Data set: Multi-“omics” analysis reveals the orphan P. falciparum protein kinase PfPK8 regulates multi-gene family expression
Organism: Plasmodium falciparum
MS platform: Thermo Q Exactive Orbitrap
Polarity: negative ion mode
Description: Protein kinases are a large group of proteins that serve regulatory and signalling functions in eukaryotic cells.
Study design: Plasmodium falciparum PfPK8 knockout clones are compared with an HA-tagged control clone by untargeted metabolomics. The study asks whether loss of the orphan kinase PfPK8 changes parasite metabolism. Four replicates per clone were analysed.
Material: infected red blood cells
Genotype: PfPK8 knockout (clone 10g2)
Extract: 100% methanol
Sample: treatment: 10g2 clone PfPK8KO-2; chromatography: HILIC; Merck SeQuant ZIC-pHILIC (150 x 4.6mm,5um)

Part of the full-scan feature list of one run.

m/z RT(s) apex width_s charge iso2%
207.012 1702 6.4e5 12 - -
227.171 1702 6.3e5 7 - -
255.197 1702 5.6e5 7 - -
284.268 1703 1.4e6 32 - -
281.249 1704 1.5e6 29 - -
489.304 1704 6.6e5 34 - -
399.250 1705 3.5e6 38 1 -
487.306 1705 2.1e6 38 - -
227.220 1705 1.0e6 4 - -
255.255 1705 7.1e5 11 - -
227.178 1709 1.5e6 10 1 -
227.232 1709 9.2e5 6 - -
255.204 1709 7.6e5 10 - -
513.329 1710 1.4e7 36 - -
740.501 1710 7.2e6 35 - -
467.324 1710 7.6e5 32 - -
280.236 1710 6.1e5 24 - -
451.329 1711 2.7e7 38 1 4
677.497 1711 2.0e7 33 1 10
369.251 1711 1.1e6 36 - -
744.555 1711 5.5e5 47 1 -
255.233 1712 5.0e7 30 1 2
199.170 1712 5.7e6 17 1 -
114.936 1712 3.8e6 35 1 52
311.169 1712 2.7e6 26 1 -
439.329 1712 6.0e5 37 - -
227.202 1713 1.0e8 21 1 1
739.498 1713 1.6e7 34 - -
279.233 1713 3.0e6 25 - -
325.184 1713 2.2e6 28 - -
741.503 1713 1.9e6 34 - -
241.156 1713 1.6e6 42 - -
265.148 1713 1.1e6 23 - -
297.153 1713 8.8e5 24 - -
135.945 1713 7.8e5 34 - -
391.285 1713 7.4e5 14 1 -
269.249 1713 6.5e5 28 - -
271.228 1713 6.3e5 17 - -
241.217 1714 1.2e6 26 1 -
212.075 1715 1.2e6 14 - -
227.171 1715 6.2e5 11 - -
253.217 1715 5.7e5 23 - -
488.309 1715 5.6e5 36 - -
227.220 1715 1.2e6 6 - -
255.255 1715 6.1e5 7 - -
123.902 1718 5.3e5 13 - -
114.936 1742 1.5e6 41 - -
109.004 1767 1.1e6 34 - -
114.936 1783 1.2e6 20 - -
109.004 1792 1.1e6 28 - -
114.936 1802 1.1e6 35 - -
114.936 1842 1.0e6 34 - -
109.004 1860 1.3e6 83 - -
114.936 1874 9.6e5 14 - -
